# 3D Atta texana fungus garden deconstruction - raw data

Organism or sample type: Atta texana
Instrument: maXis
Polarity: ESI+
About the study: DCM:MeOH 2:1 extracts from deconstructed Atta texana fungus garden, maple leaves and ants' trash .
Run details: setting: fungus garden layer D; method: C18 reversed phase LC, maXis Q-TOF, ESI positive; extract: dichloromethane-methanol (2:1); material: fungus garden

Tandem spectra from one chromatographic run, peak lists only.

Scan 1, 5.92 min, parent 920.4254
m/z | 105.0717 | 123.0813 | 151.1112 | 153.0907 | 175.1117 | 184.0710 | 205.1636 | 249.1857 | 293.0863 | 307.1867 | 331.1445 | 335.1797 | 340.2343 | 376.2545 | 427.3184 | 436.2669 | 501.3182 | 620.3076 | 680.3522 | 740.3633 | 800.3889 | 801.3806 | 802.3937 | 860.4128 | 861.4087 | 862.3903 | 918.5383 | 920.4228
abundance | 0.04 | 0.06 | 0.04 | 0.04 | 0.04 | 0.04 | 0.04 | 0.04 | 0.05 | 0.04 | 0.04 | 0.04 | 0.04 | 0.05 | 0.04 | 0.04 | 0.04 | 0.04 | 0.04 | 0.05 | 0.09 | 0.08 | 0.04 | 0.30 | 0.16 | 0.04 | 0.05 | 1.00

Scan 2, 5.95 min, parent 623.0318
m/z | 125.9931 | 269.9370 | 287.9469 | 289.9432 | 290.9267 | 291.9387 | 309.9498 | 311.9471 | 329.9585 | 331.9532 | 333.9508 | 349.9634 | 351.9607 | 353.9583 | 391.9749 | 393.9708 | 413.9768 | 415.9717 | 455.9884 | 457.9834 | 475.9947 | 477.9895 | 478.9893 | 540.0072 | 541.0082 | 558.0178 | 559.0200 | 623.0326
abundance | 0.04 | 0.06 | 0.05 | 0.08 | 0.05 | 0.05 | 0.04 | 0.04 | 0.05 | 0.12 | 0.05 | 0.03 | 0.10 | 0.06 | 0.04 | 0.23 | 0.18 | 0.17 | 0.22 | 0.09 | 0.24 | 0.42 | 0.05 | 1.00 | 0.10 | 0.35 | 0.04 | 0.93

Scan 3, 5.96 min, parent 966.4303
m/z | 163.1128 | 179.0849 | 203.0900 | 209.1285 | 215.1805 | 264.1761 | 344.2350 | 345.2393 | 404.2589 | 405.2647 | 464.2759 | 465.2898 | 466.2734 | 476.3353 | 524.3014 | 525.2969 | 666.3320 | 726.3400 | 727.3622 | 786.3794 | 846.3921 | 847.3857 | 848.3840 | 906.4081 | 907.4093 | 908.4289 | 909.4212 | 966.4300
abundance | 0.02 | 0.01 | 0.02 | 0.01 | 0.01 | 0.01 | 0.06 | 0.03 | 0.08 | 0.02 | 0.04 | 0.03 | 0.01 | 0.01 | 0.01 | 0.02 | 0.02 | 0.02 | 0.01 | 0.02 | 0.09 | 0.03 | 0.02 | 0.22 | 0.11 | 0.02 | 0.02 | 1.00

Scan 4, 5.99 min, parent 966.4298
m/z | 183.0988 | 195.1147 | 205.1243 | 221.1347 | 241.1112 | 253.1446 | 299.0597 | 344.2293 | 404.2592 | 405.2588 | 449.2173 | 464.2770 | 465.2787 | 492.3345 | 497.3278 | 507.3105 | 509.3098 | 579.2983 | 606.2958 | 667.3402 | 727.3331 | 786.3780 | 846.3932 | 847.4063 | 906.4068 | 907.4118 | 908.4190 | 966.4321
abundance | 0.02 | 0.02 | 0.02 | 0.04 | 0.02 | 0.02 | 0.02 | 0.03 | 0.04 | 0.03 | 0.02 | 0.04 | 0.03 | 0.02 | 0.02 | 0.02 | 0.02 | 0.02 | 0.03 | 0.02 | 0.02 | 0.04 | 0.11 | 0.04 | 0.22 | 0.12 | 0.03 | 1.00

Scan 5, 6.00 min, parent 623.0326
m/z | 125.9903 | 287.9472 | 289.9429 | 290.9290 | 309.9503 | 331.9546 | 333.9501 | 351.9593 | 353.9575 | 354.9394 | 373.9659 | 393.9706 | 395.9669 | 413.9776 | 415.9717 | 455.9869 | 457.9829 | 475.9941 | 477.9898 | 478.9863 | 540.0066 | 541.0091 | 558.0163 | 559.0170 | 623.0318
abundance | 0.03 | 0.04 | 0.07 | 0.04 | 0.03 | 0.12 | 0.05 | 0.08 | 0.03 | 0.03 | 0.04 | 0.24 | 0.04 | 0.15 | 0.13 | 0.21 | 0.08 | 0.23 | 0.39 | 0.05 | 1.00 | 0.11 | 0.36 | 0.04 | 0.94

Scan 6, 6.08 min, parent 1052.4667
m/z | 135.0754 | 156.0700 | 193.0385 | 195.0993 | 205.1261 | 245.1454 | 326.2026 | 346.3307 | 347.3236 | 371.2640 | 430.2681 | 431.2704 | 455.2910 | 490.2922 | 495.3179 | 503.2863 | 550.2733 | 550.3246 | 555.2969 | 561.2634 | 872.3562 | 932.4258 | 992.4322 | 993.4507 | 994.4552 | 1049.4333 | 1050.5251 | 1052.4617
abundance | 0.03 | 0.02 | 0.03 | 0.03 | 0.02 | 0.02 | 0.02 | 0.08 | 0.03 | 0.02 | 0.04 | 0.02 | 0.02 | 0.02 | 0.02 | 0.03 | 0.02 | 0.04 | 0.03 | 0.02 | 0.03 | 0.07 | 0.20 | 0.12 | 0.03 | 0.03 | 0.03 | 1.00

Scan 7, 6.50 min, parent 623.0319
m/z | 125.9909 | 204.9733 | 269.9358 | 274.9354 | 287.9462 | 289.9438 | 291.9353 | 329.9574 | 331.9523 | 333.9490 | 351.9593 | 353.9556 | 354.9415 | 373.9615 | 393.9691 | 395.9635 | 413.9755 | 415.9727 | 455.9868 | 457.9826 | 475.9912 | 477.9888 | 478.9925 | 540.0057 | 541.0099 | 558.0162 | 559.0168 | 623.0328
abundance | 0.04 | 0.04 | 0.05 | 0.04 | 0.05 | 0.07 | 0.04 | 0.06 | 0.15 | 0.05 | 0.09 | 0.07 | 0.05 | 0.05 | 0.23 | 0.04 | 0.16 | 0.15 | 0.20 | 0.09 | 0.28 | 0.39 | 0.06 | 1.00 | 0.13 | 0.35 | 0.04 | 0.93

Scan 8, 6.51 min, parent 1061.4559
m/z | 135.1183 | 168.1169 | 179.1412 | 208.1132 | 211.1518 | 247.0982 | 252.1802 | 365.1867 | 439.2737 | 455.2187 | 469.2515 | 500.2822 | 501.3410 | 532.3398 | 534.3041 | 539.3105 | 555.3593 | 560.3047 | 561.3105 | 661.7419 | 941.4255 | 1001.4052 | 1001.4533 | 1002.4749 | 1003.4385 | 1059.5713 | 1059.6387 | 1061.4526
abundance | 0.07 | 0.05 | 0.05 | 0.06 | 0.06 | 0.05 | 0.05 | 0.05 | 0.05 | 0.05 | 0.05 | 0.05 | 0.06 | 0.05 | 0.08 | 0.07 | 0.05 | 0.05 | 0.10 | 0.06 | 0.08 | 0.09 | 0.07 | 0.07 | 0.05 | 0.06 | 0.06 | 1.00

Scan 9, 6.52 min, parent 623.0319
m/z | 245.9369 | 269.9369 | 287.9494 | 289.9424 | 290.9279 | 291.9372 | 329.9566 | 331.9537 | 333.9494 | 349.9637 | 351.9592 | 352.9439 | 353.9539 | 371.9677 | 373.9636 | 393.9701 | 395.9673 | 413.9744 | 415.9721 | 455.9870 | 457.9820 | 475.9919 | 477.9888 | 478.9924 | 540.0057 | 541.0103 | 558.0154 | 623.0298
abundance | 0.04 | 0.04 | 0.03 | 0.08 | 0.04 | 0.05 | 0.04 | 0.13 | 0.05 | 0.03 | 0.10 | 0.04 | 0.04 | 0.04 | 0.04 | 0.24 | 0.05 | 0.13 | 0.14 | 0.18 | 0.09 | 0.26 | 0.39 | 0.05 | 1.00 | 0.12 | 0.33 | 0.86

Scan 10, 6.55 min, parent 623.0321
m/z | 269.9355 | 274.9319 | 287.9480 | 289.9431 | 290.9280 | 309.9519 | 311.9492 | 329.9572 | 331.9534 | 351.9595 | 352.9464 | 353.9560 | 373.9626 | 391.9734 | 393.9697 | 395.9667 | 413.9772 | 415.9719 | 455.9864 | 457.9828 | 475.9937 | 477.9887 | 478.9884 | 540.0065 | 541.0076 | 558.0167 | 559.0181 | 623.0317
abundance | 0.04 | 0.04 | 0.05 | 0.08 | 0.04 | 0.04 | 0.05 | 0.04 | 0.14 | 0.10 | 0.04 | 0.06 | 0.05 | 0.04 | 0.23 | 0.05 | 0.14 | 0.13 | 0.19 | 0.07 | 0.27 | 0.40 | 0.05 | 1.00 | 0.15 | 0.34 | 0.04 | 0.88

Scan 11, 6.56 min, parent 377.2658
m/z | 97.0693 | 141.0680 | 155.0833 | 157.1021 | 165.0933 | 171.1149 | 182.1102 | 195.1149 | 196.1135 | 197.1314 | 207.1121 | 208.1291 | 209.1336 | 210.1295 | 211.1537 | 221.1286 | 222.1379 | 234.1438 | 235.1473 | 236.1568 | 249.1649 | 250.1204 | 250.1696 | 251.1776 | 315.1937 | 375.2502 | 375.3017 | 377.2649
abundance | 0.04 | 0.05 | 0.04 | 0.09 | 0.05 | 0.05 | 0.04 | 0.15 | 0.04 | 0.08 | 0.05 | 0.08 | 0.11 | 0.05 | 0.05 | 0.04 | 0.04 | 0.05 | 0.16 | 0.05 | 0.22 | 0.04 | 0.30 | 0.20 | 0.07 | 0.04 | 0.21 | 1.00

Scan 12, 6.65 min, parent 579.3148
m/z | 133.0995 | 175.1494 | 181.1235 | 189.1644 | 211.1184 | 219.1390 | 223.1289 | 237.1362 | 247.1318 | 265.1401 | 266.1527 | 277.1031 | 279.2281 | 283.1554 | 287.1280 | 311.2585 | 347.1446 | 407.1709 | 459.2774 | 460.2762 | 467.1753 | 519.2880 | 520.2953 | 561.4026 | 576.4005 | 577.3415 | 577.3883 | 579.3110
abundance | 0.07 | 0.12 | 0.14 | 0.08 | 0.08 | 0.21 | 0.13 | 0.09 | 0.17 | 0.49 | 0.10 | 0.08 | 0.09 | 0.14 | 0.09 | 0.10 | 0.43 | 0.09 | 0.16 | 0.11 | 0.08 | 0.43 | 0.22 | 0.08 | 0.09 | 0.11 | 0.18 | 1.00

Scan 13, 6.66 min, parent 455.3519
m/z | 95.0521 | 109.1003 | 119.0848 | 121.1027 | 123.0794 | 133.0995 | 135.0829 | 145.1026 | 147.1155 | 149.0968 | 149.1302 | 159.1141 | 161.1354 | 173.1309 | 175.1099 | 175.1492 | 187.1506 | 189.1291 | 189.1620 | 191.1782 | 193.0480 | 215.1750 | 225.1612 | 231.1747 | 233.1528 | 271.2064 | 437.3424 | 455.3487
abundance | 0.10 | 0.22 | 0.21 | 0.10 | 0.15 | 0.17 | 0.10 | 0.14 | 0.16 | 0.19 | 0.16 | 0.22 | 0.12 | 0.12 | 0.11 | 0.16 | 0.21 | 0.11 | 0.21 | 0.23 | 0.11 | 0.17 | 0.10 | 0.12 | 0.15 | 0.11 | 0.20 | 1.00

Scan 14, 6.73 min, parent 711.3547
m/z | 105.0685 | 131.0852 | 141.0892 | 143.0830 | 155.0702 | 171.1153 | 173.0954 | 173.1344 | 179.1043 | 189.0926 | 217.1221 | 218.1252 | 235.1342 | 239.1297 | 259.1325 | 277.1428 | 295.1542 | 419.1666 | 457.2045 | 479.1885 | 539.2049 | 651.2956 | 651.3318 | 652.3448 | 707.4921 | 708.4913 | 709.4430 | 711.3555
abundance | 0.04 | 0.05 | 0.04 | 0.06 | 0.06 | 0.11 | 0.12 | 0.07 | 0.04 | 0.10 | 1.00 | 0.12 | 0.16 | 0.04 | 0.06 | 0.15 | 0.09 | 0.04 | 0.07 | 0.05 | 0.11 | 0.05 | 0.10 | 0.07 | 0.04 | 0.04 | 0.04 | 0.36

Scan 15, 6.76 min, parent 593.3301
m/z | 95.0843 | 119.0846 | 131.0842 | 136.0803 | 147.1198 | 151.1503 | 191.1129 | 197.1391 | 203.0687 | 203.1020 | 231.1755 | 233.1172 | 233.1541 | 236.1357 | 343.2624 | 473.2882 | 475.2094 | 475.3022 | 482.2714 | 495.3532 | 531.3069 | 533.3036 | 541.3793 | 551.3458 | 553.3182 | 591.3828 | 591.4165 | 593.3293
abundance | 0.08 | 0.08 | 0.06 | 0.07 | 0.06 | 0.05 | 0.06 | 0.05 | 0.05 | 0.06 | 0.06 | 0.05 | 0.05 | 0.05 | 0.05 | 0.06 | 0.05 | 0.07 | 0.05 | 0.05 | 0.05 | 0.15 | 0.05 | 0.06 | 0.05 | 0.06 | 0.09 | 1.00

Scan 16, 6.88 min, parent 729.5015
m/z | 107.0876 | 111.0802 | 161.1324 | 165.0881 | 175.1472 | 184.0717 | 185.0972 | 191.1044 | 207.1009 | 209.1173 | 219.1699 | 231.1422 | 245.1902 | 257.1260 | 262.1267 | 289.1744 | 315.2326 | 375.2441 | 376.2446 | 377.2117 | 377.2487 | 485.3049 | 492.3125 | 666.3474 | 726.3551 | 727.3976 | 727.4871 | 727.5336
abundance | 0.07 | 0.07 | 0.09 | 0.09 | 0.08 | 0.12 | 0.08 | 0.08 | 0.10 | 0.10 | 0.13 | 0.11 | 0.07 | 0.07 | 0.07 | 0.16 | 0.09 | 0.08 | 1.00 | 0.12 | 0.21 | 0.09 | 0.07 | 0.09 | 0.16 | 0.15 | 0.10 | 0.15

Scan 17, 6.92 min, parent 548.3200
m/z | 105.0715 | 161.1293 | 171.1152 | 188.1427 | 190.1556 | 206.1511 | 207.1369 | 216.1360 | 217.1292 | 234.1482 | 235.1514 | 236.1578 | 252.1618 | 253.1603 | 270.1678 | 294.1733 | 312.1783 | 316.1505 | 376.1753 | 377.1796 | 428.2738 | 429.2787 | 436.1902 | 437.1958 | 488.2948 | 489.3012 | 490.3101 | 548.3178
abundance | 0.09 | 0.05 | 0.09 | 0.20 | 0.05 | 0.05 | 0.37 | 0.07 | 0.06 | 1.00 | 0.17 | 0.05 | 0.20 | 0.05 | 0.08 | 0.08 | 0.17 | 0.11 | 0.24 | 0.05 | 0.12 | 0.05 | 0.14 | 0.06 | 0.26 | 0.09 | 0.05 | 0.93

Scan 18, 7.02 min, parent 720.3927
m/z | 131.0884 | 143.0831 | 183.1144 | 240.1757 | 241.1797 | 242.1889 | 258.1861 | 267.1937 | 268.1697 | 286.1798 | 304.1932 | 346.2024 | 355.2802 | 364.2108 | 383.2234 | 406.2228 | 424.2362 | 466.2543 | 488.2237 | 489.2254 | 540.3535 | 548.2469 | 600.3507 | 601.3542 | 660.3773 | 661.3805 | 662.3784 | 720.3953
abundance | 0.04 | 0.04 | 0.04 | 0.17 | 0.06 | 0.06 | 0.05 | 0.07 | 0.13 | 0.33 | 0.15 | 0.15 | 0.14 | 0.07 | 0.04 | 0.08 | 0.07 | 0.05 | 0.08 | 0.04 | 0.04 | 0.10 | 0.13 | 0.04 | 0.37 | 0.10 | 0.04 | 1.00

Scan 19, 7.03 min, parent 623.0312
m/z | 269.9379 | 287.9477 | 289.9431 | 290.9271 | 331.9540 | 351.9594 | 353.9569 | 373.9641 | 393.9704 | 413.9766 | 415.9717 | 455.9871 | 457.9818 | 475.9934 | 477.9900 | 478.9854 | 501.2244 | 530.2499 | 540.0050 | 541.0092 | 545.2148 | 546.2439 | 547.2500 | 558.0164 | 559.0183 | 606.2682 | 607.2708 | 623.0306
abundance | 0.04 | 0.04 | 0.07 | 0.06 | 0.11 | 0.09 | 0.05 | 0.04 | 0.23 | 0.13 | 0.13 | 0.22 | 0.07 | 0.22 | 0.36 | 0.04 | 0.05 | 0.06 | 1.00 | 0.11 | 0.04 | 0.07 | 0.10 | 0.33 | 0.05 | 0.19 | 0.06 | 0.88

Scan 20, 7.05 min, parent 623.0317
m/z | 125.9913 | 204.9725 | 269.9353 | 274.9326 | 289.9443 | 290.9262 | 291.9377 | 309.9529 | 331.9534 | 333.9489 | 351.9590 | 353.9561 | 373.9648 | 393.9711 | 395.9669 | 413.9748 | 415.9715 | 455.9851 | 457.9795 | 475.9920 | 477.9875 | 478.9912 | 496.0012 | 540.0041 | 541.0056 | 558.0143 | 559.0165 | 623.0294
abundance | 0.04 | 0.04 | 0.04 | 0.03 | 0.09 | 0.05 | 0.05 | 0.04 | 0.12 | 0.04 | 0.10 | 0.05 | 0.05 | 0.26 | 0.03 | 0.15 | 0.15 | 0.21 | 0.06 | 0.27 | 0.41 | 0.05 | 0.04 | 1.00 | 0.13 | 0.34 | 0.04 | 0.94

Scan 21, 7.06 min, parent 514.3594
m/z | 117.0898 | 133.0998 | 149.1317 | 157.1254 | 175.1332 | 177.0879 | 191.1817 | 203.1758 | 217.1583 | 233.1721 | 255.1590 | 313.1960 | 331.2073 | 332.2079 | 371.2370 | 389.2483 | 429.2788 | 437.3343 | 447.2924 | 453.3316 | 495.3514 | 503.3114 | 505.3330 | 506.3433 | 511.3346 | 512.3228 | 512.3687 | 514.3595
abundance | 0.36 | 0.17 | 0.13 | 0.20 | 0.16 | 0.15 | 0.14 | 0.16 | 0.17 | 0.21 | 0.14 | 0.25 | 0.43 | 0.24 | 0.16 | 1.00 | 0.18 | 0.13 | 0.60 | 0.13 | 0.17 | 0.20 | 0.45 | 0.14 | 0.36 | 0.13 | 0.14 | 0.16

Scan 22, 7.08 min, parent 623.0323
m/z | 125.9925 | 248.9811 | 289.9435 | 291.9387 | 331.9533 | 333.9492 | 351.9596 | 353.9559 | 373.9614 | 393.9714 | 413.9762 | 415.9705 | 455.9874 | 457.9843 | 475.9930 | 477.9890 | 478.9910 | 540.0054 | 541.0084 | 558.0159 | 559.0185 | 623.0319
abundance | 0.04 | 0.03 | 0.07 | 0.04 | 0.13 | 0.04 | 0.08 | 0.05 | 0.04 | 0.22 | 0.15 | 0.13 | 0.23 | 0.07 | 0.21 | 0.34 | 0.05 | 0.99 | 0.09 | 0.33 | 0.05 | 1.00

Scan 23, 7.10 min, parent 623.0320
m/z | 245.9383 | 269.9367 | 285.9522 | 289.9434 | 290.9264 | 329.9571 | 331.9536 | 351.9584 | 353.9536 | 373.9620 | 393.9699 | 395.9695 | 413.9750 | 415.9723 | 455.9854 | 457.9817 | 475.9924 | 477.9891 | 478.9850 | 540.0049 | 541.0071 | 558.0165 | 559.0192 | 593.2341 | 623.0320
abundance | 0.03 | 0.04 | 0.03 | 0.07 | 0.04 | 0.04 | 0.10 | 0.09 | 0.04 | 0.04 | 0.27 | 0.04 | 0.16 | 0.15 | 0.20 | 0.06 | 0.20 | 0.33 | 0.04 | 1.00 | 0.13 | 0.31 | 0.04 | 0.04 | 0.94

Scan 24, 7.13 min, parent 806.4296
m/z | 133.1025 | 177.0892 | 184.0712 | 185.1346 | 203.1807 | 257.1514 | 266.1891 | 284.2021 | 294.1862 | 295.1898 | 309.2582 | 312.1958 | 313.2015 | 330.2049 | 331.2086 | 338.2047 | 369.2824 | 372.2171 | 373.2160 | 390.2248 | 566.3439 | 574.2554 | 626.3699 | 635.2817 | 686.3802 | 746.4113 | 747.4145 | 806.4287
abundance | 0.07 | 0.05 | 0.06 | 0.04 | 0.04 | 0.05 | 0.08 | 0.05 | 0.10 | 0.04 | 0.07 | 0.38 | 0.09 | 0.16 | 0.06 | 0.04 | 0.05 | 0.11 | 0.05 | 0.07 | 0.04 | 0.06 | 0.08 | 0.04 | 0.13 | 0.30 | 0.12 | 1.00

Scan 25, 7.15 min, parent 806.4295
m/z | 145.1020 | 157.0990 | 173.1343 | 184.0759 | 201.1631 | 235.1246 | 239.1689 | 280.1686 | 292.2023 | 294.1891 | 312.1940 | 313.1985 | 330.2052 | 331.2118 | 336.1854 | 369.2787 | 390.2216 | 450.2497 | 453.3445 | 465.2907 | 505.3134 | 626.3684 | 634.2836 | 686.3809 | 746.4022 | 747.4108 | 804.4781 | 806.4273
abundance | 0.13 | 0.08 | 0.09 | 0.18 | 0.09 | 0.09 | 0.10 | 0.08 | 0.16 | 0.12 | 0.21 | 0.10 | 0.17 | 0.13 | 0.08 | 0.10 | 0.26 | 0.09 | 0.09 | 0.09 | 0.08 | 0.18 | 0.13 | 0.14 | 0.36 | 0.23 | 0.08 | 1.00

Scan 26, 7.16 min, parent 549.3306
m/z | 107.0875 | 109.1034 | 117.0694 | 147.0784 | 161.1290 | 163.0714 | 173.1296 | 187.1154 | 202.1652 | 205.2032 | 208.1521 | 214.0929 | 238.0732 | 241.1077 | 247.1317 | 256.2682 | 271.1760 | 303.1575 | 327.2371 | 389.2384 | 489.2824 | 489.3172 | 490.3106 | 507.3341 | 511.3356 | 546.3845 | 547.3531 | 549.3304
abundance | 0.07 | 0.07 | 0.08 | 0.05 | 0.06 | 0.07 | 0.06 | 0.05 | 0.06 | 0.09 | 0.06 | 0.06 | 0.05 | 0.05 | 0.05 | 0.05 | 0.07 | 0.05 | 0.05 | 0.05 | 0.06 | 0.09 | 0.05 | 0.09 | 0.08 | 0.08 | 0.08 | 1.00

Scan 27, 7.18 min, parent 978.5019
m/z | 159.1145 | 171.1152 | 187.1141 | 195.1168 | 203.1774 | 280.2053 | 318.2154 | 319.2218 | 364.2266 | 365.2252 | 378.2401 | 424.2492 | 425.2505 | 442.2552 | 484.2637 | 485.2677 | 485.3286 | 509.3333 | 534.3297 | 738.4085 | 798.4518 | 858.4731 | 859.4584 | 918.4754 | 919.4837 | 923.4393 | 976.5936 | 978.5034
abundance | 0.03 | 0.04 | 0.03 | 0.04 | 0.03 | 0.03 | 0.03 | 0.03 | 0.10 | 0.07 | 0.03 | 0.10 | 0.03 | 0.06 | 0.10 | 0.04 | 0.04 | 0.03 | 0.03 | 0.05 | 0.03 | 0.04 | 0.04 | 0.15 | 0.11 | 0.04 | 0.03 | 1.00

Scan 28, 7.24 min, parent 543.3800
m/z | 99.0821 | 111.0801 | 117.0914 | 157.1191 | 175.1344 | 188.1496 | 215.1691 | 233.1720 | 255.1579 | 313.2025 | 331.2090 | 332.2173 | 371.2349 | 372.2451 | 387.2356 | 389.2515 | 390.2539 | 429.2849 | 430.2965 | 445.2840 | 447.2922 | 448.2961 | 449.2918 | 487.3269 | 503.3065 | 505.3326 | 506.3405 | 541.3438
abundance | 0.06 | 0.06 | 0.37 | 0.06 | 0.29 | 0.06 | 0.07 | 0.29 | 0.13 | 0.31 | 0.53 | 0.13 | 0.20 | 0.13 | 0.14 | 1.00 | 0.32 | 0.13 | 0.06 | 0.07 | 0.93 | 0.25 | 0.06 | 0.08 | 0.10 | 0.55 | 0.12 | 0.09

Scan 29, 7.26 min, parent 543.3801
m/z | 99.0819 | 115.0774 | 117.0903 | 119.0873 | 157.1261 | 175.1331 | 176.1363 | 179.1106 | 185.1239 | 189.1661 | 229.1209 | 233.1774 | 273.1664 | 313.1964 | 331.2073 | 371.2418 | 389.2500 | 390.2553 | 429.2879 | 445.2718 | 447.2878 | 448.2953 | 449.2984 | 487.3238 | 488.3228 | 503.3172 | 505.3335 | 506.3367
abundance | 0.07 | 0.11 | 0.37 | 0.09 | 0.14 | 0.33 | 0.08 | 0.07 | 0.06 | 0.06 | 0.06 | 0.24 | 0.11 | 0.28 | 0.40 | 0.18 | 1.00 | 0.19 | 0.06 | 0.12 | 0.80 | 0.22 | 0.10 | 0.06 | 0.09 | 0.26 | 0.63 | 0.17

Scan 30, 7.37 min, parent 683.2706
m/z | 162.0923 | 370.1848 | 426.2467 | 427.2470 | 451.2079 | 465.2276 | 466.2364 | 476.2538 | 492.2343 | 503.2426 | 504.2560 | 538.3729 | 551.2640 | 579.2626 | 580.2653 | 581.2524 | 595.2460 | 596.2639 | 597.2666 | 598.3868 | 605.2370 | 623.2502 | 624.2525 | 625.2653 | 639.2866 | 665.2650 | 681.3969 | 683.2692
abundance | 0.06 | 0.10 | 0.09 | 0.05 | 0.11 | 0.11 | 0.21 | 0.07 | 0.07 | 0.16 | 0.10 | 0.08 | 0.08 | 0.12 | 0.09 | 0.07 | 0.08 | 0.62 | 0.30 | 0.10 | 0.06 | 0.37 | 0.16 | 0.11 | 0.12 | 0.08 | 0.06 | 1.00
